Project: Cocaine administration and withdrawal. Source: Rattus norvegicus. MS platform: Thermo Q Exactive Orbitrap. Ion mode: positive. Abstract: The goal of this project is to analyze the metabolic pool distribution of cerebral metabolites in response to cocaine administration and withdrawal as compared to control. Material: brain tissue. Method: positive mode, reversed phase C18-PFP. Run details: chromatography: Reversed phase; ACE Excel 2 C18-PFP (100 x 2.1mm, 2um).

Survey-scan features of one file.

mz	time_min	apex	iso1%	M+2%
574.8	0.65	5.6e4	-	-
622.6	0.65	5.6e4	-	-
581.9	0.65	5.6e4	-	-
852.3	0.65	5.5e4	-	-
523.2	0.65	5.2e4	-	-
580.9	0.65	4.9e4	-	-
693.8	0.65	4.6e4	-	-
846.8	0.65	4.5e4	-	-
905.9	0.65	4.5e4	-	-
750.9	0.65	4.5e4	-	-
696.8	0.65	4.3e4	-	-
754.7	0.65	4.3e4	49	-
970.8	0.65	4.2e4	79	-
715.7	0.65	4.1e4	-	-
597.6	0.65	4.1e4	-	-
738.1	0.65	4.1e4	-	-
875.5	0.65	4.0e4	-	-
486.9	0.65	3.9e4	-	-
837.3	0.65	3.8e4	-	-
407.9	0.65	3.8e4	-	-
705.9	0.65	3.4e4	-	-
668.2	0.65	3.2e4	-	-
594.2	0.65	3.2e4	-	-
621.1	0.65	3.1e4	-	-
652.1	0.65	3.0e4	-	-
892.1	0.65	3.0e4	-	-
861.2	0.65	2.8e4	-	-
502.3	0.65	2.6e4	-	-
292.9	0.66	1.2e5	34	-
523.6	0.66	1.2e5	33	-
340.9	0.66	1.1e5	-	-
215.0	0.66	1.0e5	-	-
606.8	0.66	6.1e4	-	-
614.0	0.66	5.6e4	-	-
544.3	0.66	5.3e4	-	-
976.3	0.66	5.0e4	-	-
412.9	0.66	4.9e4	-	-
842.0	0.66	4.5e4	-	-
645.8	0.66	4.3e4	-	-
740.8	0.66	3.6e4	-	-
991.9	0.66	3.5e4	-	-
654.7	0.66	3.5e4	-	-
918.3	0.66	3.2e4	-	-
628.6	0.66	3.0e4	-	-
787.9	0.66	3.0e4	-	-
130.2	0.67	8.9e4	-	-
431.1	0.67	7.4e4	-	-
345.2	0.67	6.1e4	-	-
362.1	0.67	5.1e4	-	-
555.8	0.67	5.1e4	-	-
769.0	0.67	3.3e4	-	-
515.2	0.67	2.4e4	-	-
270.0	0.67	9.0e4	-	-
272.9	0.67	8.5e4	-	-
362.8	0.67	7.9e4	-	-
312.9	0.67	6.7e4	-	-
276.3	0.67	5.7e4	-	-
319.0	0.67	3.5e4	-	-
315.1	0.67	2.5e4	-	-
327.0	0.68	7.4e4	-	-
299.8	0.68	7.3e4	-	-
306.0	0.68	7.1e4	-	-
291.2	0.68	4.4e4	-	-
84.2	0.68	2.5e4	-	-
174.2	0.68	7.2e4	-	-
373.9	0.68	3.7e4	-	-
112.2	0.68	3.7e4	-	-
188.0	0.69	1.2e5	-	-
332.1	0.69	1.1e5	-	-
252.1	0.69	8.2e4	-	-
356.2	0.69	8.1e4	-	-
333.4	0.69	7.9e4	-	-
201.3	0.69	5.7e4	-	-
360.8	0.69	4.1e4	-	-
230.1	0.69	2.5e4	-	-
181.0	0.70	1.2e5	23	-
374.8	0.70	1.1e5	-	-
378.1	0.70	6.1e4	17	-
352.5	0.70	4.5e4	-	-
225.3	0.70	3.3e4	-	-
355.0	0.70	2.8e4	-	-
342.2	0.70	2.6e4	-	-
343.8	0.70	8.9e4	-	-
481.9	0.70	7.5e4	-	-
220.0	0.70	5.1e4	-	-
345.7	0.70	4.3e4	-	-
458.7	0.70	4.0e4	-	-
245.9	0.70	3.7e4	-	-
348.2	0.70	3.4e4	-	-
179.1	0.71	1.0e5	-	-
383.7	0.71	8.7e4	-	-
187.2	0.71	7.4e4	-	-
368.9	0.71	6.3e4	-	-
376.1	0.71	5.5e4	-	-
464.9	0.71	4.9e4	-	-
268.1	0.71	4.8e4	-	-
471.8	0.71	4.7e4	-	-
103.3	0.71	3.2e4	-	-
392.5	0.71	2.6e4	-	-
177.2	0.71	2.4e4	-	-
